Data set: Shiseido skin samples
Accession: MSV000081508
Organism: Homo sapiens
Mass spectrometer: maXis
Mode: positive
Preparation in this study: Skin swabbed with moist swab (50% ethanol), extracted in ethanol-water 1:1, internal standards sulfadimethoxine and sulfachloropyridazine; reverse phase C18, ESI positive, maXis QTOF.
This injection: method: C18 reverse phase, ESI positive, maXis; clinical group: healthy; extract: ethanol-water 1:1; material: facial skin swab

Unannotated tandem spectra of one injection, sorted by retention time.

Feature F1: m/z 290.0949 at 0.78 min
• 134.9415 (3)
• 142.0115 (3)
• 154.0828 (4)
• 157.0175 (3)
• 157.0845 (100)
• 158.0868 (7)
• 160.0254 (5)
• 168.0567 (3)
• 175.9263 (4)
• 178.0137 (4)
• 178.0376 (9)
• 179.0461 (2)
• 189.0279 (3)
• 196.0499 (6)
• 206.0344 (3)
• 212.9205 (2)
• 214.0730 (12)
• 223.0548 (3)
• 232.0814 (4)
• 233.0867 (3)
• 240.9360 (3)
• 244.0925 (3)
• 249.9826 (4)
• 259.0459 (3)
• 262.0968 (25)
• 272.1611 (6)
• 272.9252 (2)
• 273.0558 (3)
• 279.9221 (5)
• 280.1120 (9)
• 281.1051 (3)
• 290.0908 (30)

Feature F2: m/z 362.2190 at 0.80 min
• 157.0853 (14)
• 228.1208 (100)
• 229.1249 (12)
• 230.1230 (3)

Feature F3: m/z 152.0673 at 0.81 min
• 100.9879 (16)
• 111.0135 (12)
• 117.0932 (47)
• 124.0870 (15)
• 131.0014 (12)
• 134.9861 (15)
• 135.1021 (100)
• 136.0959 (20)
• 140.1472 (12)
• 144.0273 (26)
• 147.0281 (15)
• 152.0662 (64)

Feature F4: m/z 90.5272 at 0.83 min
• 79.0207 (70)
• 88.0255 (100)

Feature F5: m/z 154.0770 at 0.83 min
• 78.0236 (10)
• 105.0390 (15)
• 106.9651 (5)
• 114.0470 (9)
• 115.0104 (8)
• 116.8766 (1)
• 116.9774 (4)
• 125.0523 (10)
• 125.9918 (3)
• 131.9666 (5)
• 133.0190 (5)
• 134.0606 (4)
• 144.0299 (3)
• 145.9713 (5)
• 145.9938 (5)
• 151.0264 (10)
• 151.0478 (2)
• 154.0762 (100)

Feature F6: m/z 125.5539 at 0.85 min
• 84.9601 (20)
• 89.9685 (16)
• 96.0324 (26)
• 97.0074 (15)
• 99.0029 (12)
• 102.9687 (38)
• 103.8642 (4)
• 105.0387 (100)
• 107.9732 (9)
• 113.0375 (20)
• 114.0431 (70)
• 115.0092 (33)
• 122.0461 (27)

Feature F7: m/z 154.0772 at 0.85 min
• 87.0286 (20)
• 88.0356 (7)
• 96.0341 (19)
• 99.0819 (5)
• 105.0401 (30)
• 106.9644 (9)
• 114.0462 (8)
• 125.0537 (6)
• 126.0029 (5)
• 131.0555 (5)
• 133.0190 (12)
• 133.0546 (7)
• 134.0578 (7)
• 144.0275 (13)
• 146.9911 (4)
• 149.0343 (4)
• 151.0270 (22)
• 154.0762 (100)

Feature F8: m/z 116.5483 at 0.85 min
• 87.0300 (27)
• 96.0331 (17)
• 105.0394 (100)
• 106.8908 (4)
• 114.0434 (33)
• 115.0100 (22)

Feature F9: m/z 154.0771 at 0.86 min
• 96.0347 (3)
• 105.0392 (5)
• 110.0326 (1)
• 114.0442 (12)
• 115.0069 (1)
• 115.0139 (1)
• 125.0063 (1)
• 125.0541 (8)
• 133.0177 (3)
• 133.0504 (2)
• 133.9778 (2)
• 134.0616 (5)
• 134.9881 (1)
• 135.1013 (1)
• 142.9805 (1)
• 144.0275 (1)
• 145.0261 (1)
• 151.0256 (3)
• 154.0758 (100)

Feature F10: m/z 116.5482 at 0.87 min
• 87.0301 (21)
• 95.0265 (31)
• 96.0330 (20)
• 105.0390 (100)
• 106.9957 (21)
• 107.0431 (15)
• 114.0463 (90)

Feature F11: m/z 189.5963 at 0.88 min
• 76.0789 (27)
• 84.9584 (11)
• 95.0481 (30)
• 102.0550 (30)
• 105.0406 (33)
• 114.0612 (9)
• 125.9840 (37)
• 131.0012 (24)
• 132.0577 (25)
• 132.1042 (71)
• 133.0183 (47)
• 134.9347 (22)
• 136.9630 (10)
• 141.0740 (35)
• 143.9964 (64)
• 147.0667 (23)
• 149.0118 (26)
• 149.0816 (15)
• 151.0296 (30)
• 162.0108 (100)
• 163.0127 (25)
• 166.9870 (34)
• 169.0415 (24)
• 170.1181 (43)
• 170.9581 (14)
• 171.0329 (26)
• 172.0322 (23)
• 173.0512 (68)
• 173.0711 (26)
• 175.0421 (21)

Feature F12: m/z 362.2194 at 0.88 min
• 157.0846 (23)
• 228.1209 (100)
• 229.1260 (12)

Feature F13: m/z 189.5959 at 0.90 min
• 112.9911 (19)
• 118.9995 (31)
• 121.9685 (34)
• 125.9911 (72)
• 132.0619 (100)
• 132.1051 (22)
• 133.0157 (22)
• 143.1211 (34)
• 143.9978 (64)
• 147.0688 (31)
• 149.0139 (25)
• 151.0242 (35)
• 152.9508 (33)
• 159.0324 (21)
• 162.0069 (49)
• 170.1145 (17)
• 170.9733 (22)
• 172.0334 (24)
• 173.0501 (37)
• 174.0517 (24)
• 181.0991 (36)

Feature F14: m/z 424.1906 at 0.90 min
• 142.0196 (5)
• 158.0891 (5)
• 160.0249 (4)
• 178.0463 (5)
• 192.0625 (4)
• 204.0867 (9)
• 214.0783 (4)
• 225.9431 (6)
• 232.0905 (16)
• 237.0731 (6)
• 244.0864 (15)
• 262.0957 (35)
• 264.0570 (5)
• 273.1042 (5)
• 276.1214 (4)
• 280.1100 (12)
• 286.0499 (3)
• 288.0487 (5)
• 290.0932 (100)
• 291.1331 (7)
• 291.2386 (4)
• 292.0914 (4)
• 292.1255 (4)
• 303.1165 (14)
• 307.1048 (4)
• 308.1019 (53)
• 309.1094 (8)
• 321.1232 (13)
• 376.4317 (4)
• 378.0781 (3)
• 378.1797 (69)
• 379.1799 (24)
• 385.4109 (4)
• 394.4304 (6)
• 404.3764 (5)
• 422.0598 (5)

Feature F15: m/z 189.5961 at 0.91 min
• 84.9599 (40)
• 100.9923 (39)
• 114.0486 (60)
• 115.0116 (36)
• 116.9866 (24)
• 132.0924 (51)
• 134.9389 (33)
• 138.9868 (29)
• 143.1269 (100)
• 143.9982 (82)
• 148.0345 (29)
• 149.0163 (32)
• 151.0402 (42)
• 152.9558 (52)
• 162.0096 (48)
• 170.1230 (44)
• 170.9621 (64)
• 172.0367 (27)
• 175.0265 (65)
• 180.0147 (34)

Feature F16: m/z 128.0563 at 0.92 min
• 87.0292 (10)
• 96.0344 (36)
• 99.0063 (7)
• 99.0210 (8)
• 105.0392 (66)
• 108.9872 (7)
• 110.0016 (11)
• 114.0451 (100)
• 114.9107 (3)
• 115.0069 (5)
• 116.9902 (6)
• 118.0079 (8)
• 126.0504 (9)

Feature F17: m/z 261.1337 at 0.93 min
• 183.0129 (3)
• 188.1400 (1)
• 189.0450 (5)
• 191.0555 (5)
• 191.1413 (1)
• 207.0539 (3)
• 209.0677 (12)
• 209.7699 (1)
• 211.0043 (5)
• 214.9594 (3)
• 218.0576 (2)
• 219.0583 (7)
• 219.0923 (5)
• 220.0673 (3)
• 223.9293 (3)
• 224.8958 (3)
• 231.0478 (3)
• 233.0352 (2)
• 237.0622 (19)
• 237.2604 (1)
• 238.0714 (2)
• 243.1302 (6)
• 244.0613 (1)
• 248.9504 (2)
• 261.1316 (100)

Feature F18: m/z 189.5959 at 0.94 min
• 76.0766 (30)
• 84.9606 (16)
• 97.0291 (22)
• 97.0680 (18)
• 127.1084 (21)
• 133.0105 (24)
• 134.0173 (21)
• 143.0998 (16)
• 143.9966 (100)
• 144.0687 (24)
• 147.0692 (27)
• 149.0081 (24)
• 151.0280 (16)
• 152.9826 (21)
• 153.9616 (20)
• 156.0748 (33)
• 161.0711 (32)
• 162.0114 (50)
• 167.0187 (23)
• 167.9644 (17)
• 169.0361 (38)
• 170.1170 (35)
• 170.1292 (27)
• 170.9609 (58)
• 180.0260 (19)
• 181.0897 (23)

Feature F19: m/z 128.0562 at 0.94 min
• 88.8953 (6)
• 96.0295 (9)
• 105.0387 (100)
• 114.0447 (83)
• 116.0061 (7)
• 116.0400 (9)
• 117.0070 (11)
• 117.0514 (6)
• 125.9806 (3)

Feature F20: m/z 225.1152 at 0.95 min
• 109.1083 (6)
• 119.0721 (5)
• 133.0909 (13)
• 138.9615 (14)
• 148.0366 (8)
• 157.0863 (18)
• 162.9225 (2)
• 165.0368 (12)
• 166.9606 (9)
• 179.0616 (20)
• 181.0816 (10)
• 183.0883 (11)
• 184.9706 (9)
• 185.9988 (7)
• 188.1290 (19)
• 196.0699 (9)
• 197.0790 (10)
• 207.9944 (11)
• 225.1135 (100)

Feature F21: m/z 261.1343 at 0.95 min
• 131.0034 (3)
• 157.1390 (1)
• 171.0525 (2)
• 173.0493 (7)
• 183.9479 (7)
• 184.0159 (1)
• 184.9819 (1)
• 191.0584 (3)
• 193.1318 (4)
• 194.1064 (4)
• 207.0536 (2)
• 209.0679 (8)
• 212.9252 (4)
• 219.0540 (21)
• 219.1723 (2)
• 219.2130 (2)
• 219.2747 (1)
• 220.0014 (6)
• 220.0578 (7)
• 229.0000 (5)
• 231.0727 (2)
• 235.9449 (3)
• 237.0317 (4)
• 237.0677 (23)
• 240.0641 (3)
• 243.1297 (10)
• 259.1578 (3)
• 261.1314 (100)

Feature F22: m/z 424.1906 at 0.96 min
• 138.0262 (4)
• 151.0279 (5)
• 173.0739 (4)
• 178.0339 (4)
• 209.0678 (12)
• 214.0774 (11)
• 215.0726 (4)
• 215.0925 (4)
• 219.0509 (12)
• 226.0830 (4)
• 238.0669 (6)
• 241.9645 (4)
• 244.0855 (28)
• 262.0994 (27)
• 270.0300 (4)
• 273.1031 (6)
• 276.1094 (5)
• 280.1027 (13)
• 290.0905 (92)
• 290.1727 (5)
• 291.1035 (9)
• 303.1122 (22)
• 304.1194 (10)
• 307.7754 (4)
• 308.1031 (35)
• 309.1082 (11)
• 310.1148 (7)
• 318.3907 (4)
• 321.1218 (25)
• 322.1237 (9)
• 355.0518 (7)
• 378.1815 (100)
• 379.1829 (14)
• 380.1914 (4)
• 382.8549 (6)
• 424.1868 (13)

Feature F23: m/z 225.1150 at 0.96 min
• 95.0459 (51)
• 120.0799 (39)
• 142.0193 (46)
• 157.0840 (26)
• 162.1103 (39)
• 170.1059 (46)
• 184.9711 (100)
• 189.0241 (41)
• 196.1280 (26)
• 197.0831 (31)
• 206.9465 (16)
• 207.0842 (10)
• 223.0432 (35)
• 223.0705 (31)

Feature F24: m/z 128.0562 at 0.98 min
• 87.0283 (35)
• 96.0350 (17)
• 105.0381 (100)
• 105.1076 (2)
• 108.0424 (13)
• 114.0426 (95)
• 115.0074 (49)
• 115.0491 (12)
• 116.9363 (8)
• 117.0145 (8)
• 117.0495 (15)
• 118.0053 (11)
• 120.9855 (3)
• 123.0119 (12)
• 123.0501 (26)
• 126.0539 (28)

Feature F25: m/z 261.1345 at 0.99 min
• 121.8601 (3)
• 129.0473 (4)
• 155.0759 (16)
• 182.9435 (16)
• 183.0187 (18)
• 197.1380 (16)
• 203.0699 (5)
• 207.0582 (19)
• 209.0665 (10)
• 209.0783 (13)
• 210.9930 (13)
• 212.9175 (17)
• 219.0554 (69)
• 220.0554 (7)
• 222.9223 (13)
• 225.8993 (12)
• 228.0293 (15)
• 232.9504 (17)
• 235.0550 (7)
• 237.0684 (100)
• 238.0642 (23)
• 239.0710 (10)
• 240.9775 (17)
• 243.0851 (14)
• 245.0342 (13)
• 250.1189 (19)
• 257.0207 (16)

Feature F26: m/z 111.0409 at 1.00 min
• 74.9781 (41)
• 79.0207 (73)
• 88.0258 (100)
• 96.0114 (62)

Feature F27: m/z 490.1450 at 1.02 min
• 115.0064 (12)
• 157.0857 (7)
• 185.8926 (5)
• 191.0570 (14)
• 192.0640 (7)
• 209.0678 (16)
• 287.0491 (4)
• 304.8334 (6)
• 307.1407 (9)
• 308.1395 (7)
• 338.9390 (5)
• 344.3720 (4)
• 350.8818 (4)
• 351.8711 (7)
• 356.0514 (25)
• 368.0201 (5)
• 374.0077 (5)
• 374.0572 (100)
• 375.0587 (30)
• 375.8193 (5)
• 376.0645 (12)
• 380.8521 (7)
• 381.8214 (7)
• 385.0728 (5)
• 392.0656 (20)
• 393.0412 (7)
• 400.9646 (6)
• 408.8114 (7)
• 410.4990 (8)
• 427.7990 (6)
• 428.8483 (6)
• 429.8509 (4)
• 441.7981 (5)
• 461.3513 (8)
• 469.8256 (6)
• 490.1394 (39)

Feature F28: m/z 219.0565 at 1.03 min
• 112.9941 (7)
• 115.0076 (5)
• 131.0040 (4)
• 133.0172 (10)
• 134.0189 (4)
• 138.9630 (3)
• 147.0350 (4)
• 149.0139 (4)
• 151.0284 (12)
• 154.0754 (34)
• 165.0426 (4)
• 168.0248 (5)
• 170.0431 (4)
• 171.0303 (10)
• 172.0366 (4)
• 173.0477 (8)
• 174.9686 (4)
• 178.9773 (4)
• 182.9797 (3)
• 184.9722 (3)
• 186.9769 (3)
• 189.0433 (11)
• 190.0347 (2)
• 191.0609 (56)
• 193.0591 (3)
• 207.0555 (27)
• 209.0704 (77)
• 209.1346 (4)
• 217.1058 (13)
• 219.0557 (100)

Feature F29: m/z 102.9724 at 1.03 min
• 79.0173 (67)
• 84.9608 (100)
• 88.0248 (57)
• 102.9696 (53)

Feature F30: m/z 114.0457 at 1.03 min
• 100.0287 (33)
• 105.0360 (33)
• 114.0480 (100)
